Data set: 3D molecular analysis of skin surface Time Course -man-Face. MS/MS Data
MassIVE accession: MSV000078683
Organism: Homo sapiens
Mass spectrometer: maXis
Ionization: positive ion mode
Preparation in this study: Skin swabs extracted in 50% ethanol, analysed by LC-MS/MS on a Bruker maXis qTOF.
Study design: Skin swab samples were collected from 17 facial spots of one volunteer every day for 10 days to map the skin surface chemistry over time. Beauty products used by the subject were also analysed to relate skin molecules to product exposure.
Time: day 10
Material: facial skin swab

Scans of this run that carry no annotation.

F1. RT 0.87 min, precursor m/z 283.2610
strong (>30%): 149.1287 151.1431 172.0743 197.0464 201.1917 218.8575 223.2101 225.2278 235.1711 257.2535 266.1179 266.2575 281.1591 283.2589
medium (5-30%): 237.2359

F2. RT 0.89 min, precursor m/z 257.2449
strong (>30%): 87.9681 111.0764 111.1121 125.0983 126.0931 130.0436 135.0525 154.1307 163.1440 195.0762 195.9584 196.9124 198.1096 198.9312 229.2158 241.1451 243.1241 257.2439
medium (5-30%): 117.0942 135.1184 187.1715 219.2096

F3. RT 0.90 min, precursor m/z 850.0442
strong (>30%): 151.9688 182.9720 194.0462 304.0850 431.9540 448.4351 458.8120 544.0509 562.4576 597.0001 599.5316 675.9604 712.9443 718.5032 807.9976 808.0881 808.9710 850.0345
medium (5-30%): 248.9086 409.1364 544.9565 648.9301

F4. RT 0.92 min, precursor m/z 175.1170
strong (>30%): 106.0109 116.0687 117.9313 125.0025 156.9657 158.9640 159.0798 173.0782 175.1176
medium (5-30%): 158.0018

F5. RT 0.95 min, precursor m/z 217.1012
strong (>30%): 95.0863 122.0407 156.9679 186.9373 195.9472 197.1974 200.1232 215.0786 215.0990 215.1399 217.1046
medium (5-30%): 136.0047 176.1142 195.1318 200.9631

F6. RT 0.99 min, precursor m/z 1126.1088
strong (>30%): 133.1189 188.0690 197.0660 199.0969 205.1006 211.1360 813.9828 922.0114 925.3497
medium (5-30%): 203.1387 206.1025 557.8648 581.4536 582.4379 610.9548 661.3242 822.2031 866.4760 911.0085 922.1014 959.9408 994.0242

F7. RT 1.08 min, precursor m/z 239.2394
strong (>30%): 95.0475 95.1115 111.1268 120.0809 121.1015 135.1173 149.1555 158.9516 164.9721 166.0860 178.7884 196.1703 204.0362 205.1208 205.1978 211.9321 219.2081 237.2299
medium (5-30%): 79.9320 135.0548

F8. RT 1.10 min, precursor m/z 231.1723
strong (>30%): 97.9962 144.9321 156.9555 157.0852 166.1065 183.1073 185.1864 186.1682 212.9939 213.0753 227.8881 229.0072 229.0945 229.1187 229.1458 229.1759 229.2172

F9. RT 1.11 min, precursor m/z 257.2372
strong (>30%): 107.9916 123.1183 125.0984 125.1340 135.1173 137.1492 153.1784 195.1708 196.9237 213.9274 215.2005 216.9392 219.2048 223.1033 228.0534 229.2090 235.0523 237.2177 237.9140 239.1590 241.2163 247.2348

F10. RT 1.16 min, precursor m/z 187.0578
strong (>30%): 115.0544 146.0595
medium (5-30%): 91.0582 108.0123 109.0636 117.0641 118.0647 119.0645 125.9904 142.0592 144.0780 145.8873 147.0628 162.0074 170.0882

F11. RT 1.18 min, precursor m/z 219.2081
strong (>30%): 137.1282 144.0779 200.0247 201.1805 216.2097 217.1066
medium (5-30%): 132.1172 199.2261 202.9714

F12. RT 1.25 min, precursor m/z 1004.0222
strong (>30%): 147.9184 205.0124 227.0895 313.2038 490.8576 589.8487 639.0659 678.8251 701.9017 701.9914 747.4862 767.9317 845.2355 878.1147 896.1296 943.9871 944.9963
medium (5-30%): 310.8553 542.9233 629.7219 811.1007 945.2349

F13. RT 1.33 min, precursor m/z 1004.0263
strong (>30%): 155.0983 200.1176 558.8900 770.9681 910.5278 943.9893 944.9916
medium (5-30%): 473.0272 601.3261 662.8502 771.0179 837.7703 957.9991 985.8270 989.8242
weak (<5%): 784.9545

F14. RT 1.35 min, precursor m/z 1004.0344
strong (>30%): 414.4513 683.4271 693.2648 773.6783 935.9444 943.9706 944.0109 944.9938
medium (5-30%): 249.0499 631.8261 703.4052 747.6112 769.9570 805.0581 809.1235 858.1881

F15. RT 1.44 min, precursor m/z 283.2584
strong (>30%): 124.1186 139.1071 149.1239 151.1432 163.1189 163.1494 182.1546 191.1819 217.2060 219.2111 243.2422 244.2303 246.8875 248.2341 261.2315 263.1297 265.1319 281.1426
medium (5-30%): 175.1742 181.1031 239.1220

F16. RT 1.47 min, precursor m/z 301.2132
strong (>30%): 126.1335 143.1169 207.0925 224.2255 258.2494 261.1834 273.2729 280.9226 281.0727 298.3203 299.1011 299.1528
medium (5-30%): 146.0557

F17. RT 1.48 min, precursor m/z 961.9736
strong (>30%): 804.7090 959.9667
medium (5-30%): 187.0573 302.1067 377.8660 454.9496 532.9163 576.0771 632.6076 635.9660 713.9284 734.9916 738.9088 882.5327 913.7206 927.0648 943.9941 944.9850 960.0897
weak (<5%): 209.1828

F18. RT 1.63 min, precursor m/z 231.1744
strong (>30%): 118.0845 189.0605 195.9557 229.1156
medium (5-30%): 78.8873 116.0719 129.0899 183.1183 185.1701 185.9889 211.1013 212.1118 223.0973 228.2247 229.2149

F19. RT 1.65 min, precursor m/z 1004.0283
strong (>30%): 943.9924
medium (5-30%): 250.0719 413.2612 459.1747 632.7875 680.1484 716.9625 748.3684 780.7256 796.5710 865.3401 865.5275 869.6194 942.5511 944.9656 944.9821 945.2538 982.7555 984.7031 985.5777
weak (<5%): 818.0711

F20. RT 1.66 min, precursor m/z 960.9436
strong (>30%): 247.9363 406.1549 460.7967 563.7283 591.9003 655.7675 687.9409 690.6111 703.8334 719.6509 769.5325 773.6180 808.5921 819.7798 828.6707 882.9818 911.1831 916.2969 934.6974 938.7421
medium (5-30%): 447.2097 865.8848

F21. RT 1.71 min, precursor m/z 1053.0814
strong (>30%): 114.1025 129.0537 571.4238 714.6620 943.9973 1002.7849 1008.2883
medium (5-30%): 750.7278 763.2897 782.3947 789.9955 801.3641 844.4666 849.5117 868.7157 923.0025 924.0126 944.9774 987.7532

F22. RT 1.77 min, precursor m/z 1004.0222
strong (>30%): 175.0267 572.7090 688.8494 747.3069 943.9943 944.9785
medium (5-30%): 502.6126 777.8307 778.1694 805.0416 847.9402 908.4514 942.1232 944.1464 945.9819 985.8837

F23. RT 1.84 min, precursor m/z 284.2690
strong (>30%): 164.9261 181.1567 188.9785 243.2345 270.8860
medium (5-30%): 157.1176 282.0812

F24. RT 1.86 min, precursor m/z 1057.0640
strong (>30%): 135.0502 137.8330 429.0843 553.3615 573.5050 774.5596 790.4657 922.0114 943.9938 945.9849 953.9324 1038.9226
medium (5-30%): 498.2673 783.6370 930.2670 935.5131 945.0460

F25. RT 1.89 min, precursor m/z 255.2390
strong (>30%): 125.0948 147.0193 156.9779 167.1470 177.1554 215.1925 218.9370 219.2117 234.9637 236.9234 237.2237 252.9452 253.2365
medium (5-30%): 163.1493 213.1856 213.9203 220.2141 239.1558

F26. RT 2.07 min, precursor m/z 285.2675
strong (>30%): 100.9338 131.0100 143.1096 145.1214 151.0819 164.9132 183.1228 207.2040 215.0582 223.0853 226.2355 241.0246 243.2292 257.2494 265.0313 265.2485 265.7901 266.0984 266.2543 268.2586 270.0937 275.2799

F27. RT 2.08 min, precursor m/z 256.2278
strong (>30%): 119.0405 153.1304 163.1518 177.1130 219.2068 230.9357 236.9417 237.2390 238.2210
medium (5-30%): 125.0983 254.1071

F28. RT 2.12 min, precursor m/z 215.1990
strong (>30%): 87.0391
medium (5-30%): 135.1172 152.0670 175.9732 176.9329 195.1457

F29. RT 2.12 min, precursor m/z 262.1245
strong (>30%): 121.0402 130.0504 133.0982 142.0473 144.0826 150.8154 188.0711 198.1096 200.0557 216.0810 216.1132 226.0230 232.9696 241.1049 243.1024 245.2514 260.1966 262.1275
medium (5-30%): 245.1673 250.8025

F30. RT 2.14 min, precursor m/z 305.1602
strong (>30%): 94.0295 159.0970 187.0570 238.0765 250.0717 257.0215 265.1382 289.0631 289.1308 305.1639
medium (5-30%): 271.1020

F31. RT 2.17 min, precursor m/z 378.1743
strong (>30%): 161.0887 293.1682 337.1778 367.2509 378.1725
medium (5-30%): 98.9558 205.0975 280.1251 332.2113 349.1823 355.1883
weak (<5%): 153.8513

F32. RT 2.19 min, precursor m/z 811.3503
strong (>30%): 167.0900 193.1182 195.0841 239.1200 247.0871 273.1108 290.0923 294.1232 298.1407 368.0370 429.1036 481.1861 555.3327 632.9461 686.7181 734.0616 750.3715 795.1596 799.0143 807.6564 808.7711 811.3512

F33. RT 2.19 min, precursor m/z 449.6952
strong (>30%): 163.0295 212.1026 270.1259 282.9034 423.6624 433.2529 441.2017 442.2474 442.7624 447.8967 448.1560
medium (5-30%): 199.0656 325.1320 330.1106 353.1245 441.5403

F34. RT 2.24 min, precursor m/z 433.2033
strong (>30%): 161.0208 316.1518 365.4344 368.0949 376.6595 433.2038
medium (5-30%): 118.0589 162.9307 203.1046 207.8318 223.1120 237.1351 251.1078 299.1800 323.1689 344.1432 378.1481 398.2157 413.1800 429.7520 430.2266 431.2523

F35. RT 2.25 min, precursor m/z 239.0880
strong (>30%): 239.0897
medium (5-30%): 97.1056 109.0999 116.0692 125.0939 135.1103 139.0061 139.1070 157.1226 175.1452 181.0508 181.0827 195.9668 205.2015 209.0877 219.2022 222.1499 223.1091 227.1078 237.0735 237.1593 237.2298

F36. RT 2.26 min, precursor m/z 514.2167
strong (>30%): 110.0698 200.1036 211.1071 217.0871 239.1096 268.0468 280.1323 305.1028 350.1991 383.6913 397.1641 400.6622 408.6857 409.1606 478.2099 488.1848 496.2078 496.7133 502.2155 505.2124 506.7349 514.2113

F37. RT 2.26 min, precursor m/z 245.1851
strong (>30%): 122.0056 123.9700 132.1006 185.0807 187.1034 225.0994 228.1435 230.1591 235.0766 237.1042 239.2297 243.1055 243.1431 243.1676

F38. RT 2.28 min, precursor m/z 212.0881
strong (>30%): 91.0504 113.0145 121.0948 134.8951 194.8759 210.1684

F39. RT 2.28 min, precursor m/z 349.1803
strong (>30%): 151.0353 200.1343 239.0877 262.1263 305.2242 349.1762
medium (5-30%): 131.0008 151.0965 185.1320 200.9376 204.0985 214.0988 217.1089 223.1119 227.1793 294.1372 305.1720 306.1707 308.1380 343.0399 347.1847 347.2287

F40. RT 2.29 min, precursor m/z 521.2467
strong (>30%): 155.0808 194.9482 218.0928 238.1256 258.9555 260.1162 283.1548 381.1766 391.1117 459.2167 476.2094 480.2224 480.4977 498.4754 510.2621 512.2241 513.9824 518.2734 518.7719 518.8444 518.9351 519.2752

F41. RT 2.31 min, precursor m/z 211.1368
strong (>30%): 133.0865 135.0824 163.0754 173.1174 185.0480 190.0495
medium (5-30%): 157.9917 158.0142

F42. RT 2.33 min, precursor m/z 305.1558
strong (>30%): 305.1548
medium (5-30%): 86.0281 142.0591 159.0895 179.8863 186.1028 187.8718 188.0765 194.0822 199.8136 205.1092 232.1197 238.0843 254.0943 260.1291 263.1617 265.1122 287.1544 294.2124 303.1484 303.2012 303.2316

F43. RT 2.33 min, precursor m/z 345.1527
strong (>30%): 209.1134 216.1218 286.2849 328.1912 337.8840 339.2024 343.2871 345.1529
medium (5-30%): 106.8796 193.1268 215.1107 217.1501 227.1764 232.0712 276.0828 282.1812 299.2005 301.0763 311.2308 313.0311 343.0106 343.1101

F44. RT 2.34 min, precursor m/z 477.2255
strong (>30%): 153.0576 171.1070 197.1386 207.0575 226.0828 239.0879 290.1944 293.9973 315.1788 331.1461 342.9737 348.1200 359.2627 380.1516 433.1377 437.5103 447.6555 455.7049 467.2185 469.2685 474.2687 475.2420

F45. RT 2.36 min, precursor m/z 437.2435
strong (>30%): 108.0329 116.0670 117.9854 187.1034 223.0985 239.0880 240.0910 265.1480 302.1133 311.0237 317.0301 347.1256 350.8698 351.1457 354.2481 404.2036 405.6775 414.8648 425.4882 426.7207 433.8920 435.2122

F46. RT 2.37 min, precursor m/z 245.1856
strong (>30%): 228.1254 243.1303 245.1823
medium (5-30%): 132.1012 135.0547 135.1149 147.1134 172.9526 173.1411 174.0983 186.1218 187.1061 197.1275 199.1727 201.1861 202.1074 208.1705 226.1457 227.1854 237.8340 243.2296 243.2544

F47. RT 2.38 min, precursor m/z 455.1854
strong (>30%): 239.0877
medium (5-30%): 110.0238 181.1271 191.1020 207.0034 212.0972 236.0021 239.1280 240.0895 241.0894 243.1147 250.1819 265.1609 267.1221 278.1537 371.1561 387.1687 400.0209 449.4049 452.2743 453.1975 453.2823

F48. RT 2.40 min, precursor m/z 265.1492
strong (>30%): 107.1019 116.0712 117.0726 119.0557 120.0546 120.0807 121.0861 152.0375 155.1082 156.0565 156.0814 159.0544 166.0883 205.0180 207.0979 221.1572 224.0733 238.1564 244.1399 247.0750 263.1366 263.2339

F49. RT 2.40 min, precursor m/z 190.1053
strong (>30%): 144.1025 145.1045
medium (5-30%): 105.9577 115.0763 124.0431 125.9880 134.0551 136.0442 146.1734 172.1030 173.0914 188.1189 190.1045

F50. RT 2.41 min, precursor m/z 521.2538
strong (>30%): 120.0786 185.9589 265.1123 288.1536 375.0889 382.1761 448.1652 489.2185 489.2669 489.4826 501.2077 508.0148 510.9774 517.9248 521.2510
medium (5-30%): 129.1034 186.0865 306.2196 332.2300 429.0219 462.5411 474.2572

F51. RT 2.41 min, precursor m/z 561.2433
strong (>30%): 107.0854 156.1013 164.9209 240.0923 289.1274 294.1407 336.9116 336.9847 475.4846 477.2048 483.8538 487.1253 513.2383 521.5184 523.2742 544.3246 551.7515 553.2579 558.6122 558.9933 559.2899 559.7183

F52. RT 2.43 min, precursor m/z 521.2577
strong (>30%): 275.0256 277.1289 359.1232 417.1867 441.2359 473.0703 480.4887 498.4919 519.2845 521.2548
medium (5-30%): 177.1103 241.0832 268.1672 389.1803 397.2432 398.9746 434.2112 444.2343 490.4651 493.1487 499.0223 503.2952

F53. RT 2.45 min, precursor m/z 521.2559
strong (>30%): 521.2569
medium (5-30%): 212.1260 215.0551 228.1283 235.1130 243.1208 281.1089 305.1790 393.1440 400.1879 421.1350 463.2217 466.8012 494.0328 499.0043 501.2743 502.1570 510.7837 515.7346 516.5983 518.2915 519.2026

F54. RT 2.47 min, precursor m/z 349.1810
strong (>30%): 349.1825
medium (5-30%): 125.0603 159.0894 185.0723 201.0871 203.0619 224.1028 231.0988 233.1577 239.1031 256.1573 279.0869 284.1067 287.1609 296.1852 297.3167 327.1559 329.1677 337.8399 338.1911 347.1400 347.2439

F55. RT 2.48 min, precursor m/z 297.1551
strong (>30%): 187.1467 193.1404 214.1017 231.0262 239.0884 288.0554
medium (5-30%): 107.0462 136.0742 137.1023 155.1055 163.0983 212.0940 218.8867 227.0832 237.2142 239.2293 257.2452 262.2196 279.1667 295.1478 295.2372 297.1563

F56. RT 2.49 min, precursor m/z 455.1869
strong (>30%): 239.0886
medium (5-30%): 101.0697 116.9520 137.0488 158.1093 195.0009 199.0966 201.1238 234.1495 240.0886 261.1057 325.7426 339.1471 390.2487 394.6805 411.1431 417.2433 436.2412 446.8217 452.2231 453.2232 453.2533

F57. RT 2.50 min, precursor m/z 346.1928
strong (>30%): 101.9560 125.9142 129.0987 139.0364 141.0951 158.0793 185.0696 187.1440 188.1118 201.1206 214.1249 215.1397 216.0895 217.0121 247.1266 259.0706 267.1185 283.2686 286.1769 303.0062 327.2040 338.1692

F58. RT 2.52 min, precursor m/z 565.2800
strong (>30%): 565.2853
medium (5-30%): 173.0861 196.0781 199.1782 214.1193 219.0430 231.1111 334.1700 344.1099 350.0760 368.2132 407.6681 413.1556 417.4835 457.9297 484.9050 540.2505 562.6367 563.2813 563.3544 563.4773 563.6332

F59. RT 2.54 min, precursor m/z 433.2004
strong (>30%): 433.2037
medium (5-30%): 102.1411 115.0464 136.9371 142.0733 219.1324 221.1423 223.1120 231.1716 251.1528 302.1444 339.1364 372.3495 389.1842 397.2551 413.2366 415.2418 421.8870 429.1700 430.9782 431.1476 431.1866

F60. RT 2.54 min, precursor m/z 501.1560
strong (>30%): 499.1903 501.1591
medium (5-30%): 99.0352 185.0941 195.0789 237.0948 266.0984 276.1259 279.1304 366.2185 383.1845 437.2315 441.1397 446.1913 451.0645 474.5607 491.7265 495.0200 497.9736 499.2678 499.4136 499.5293
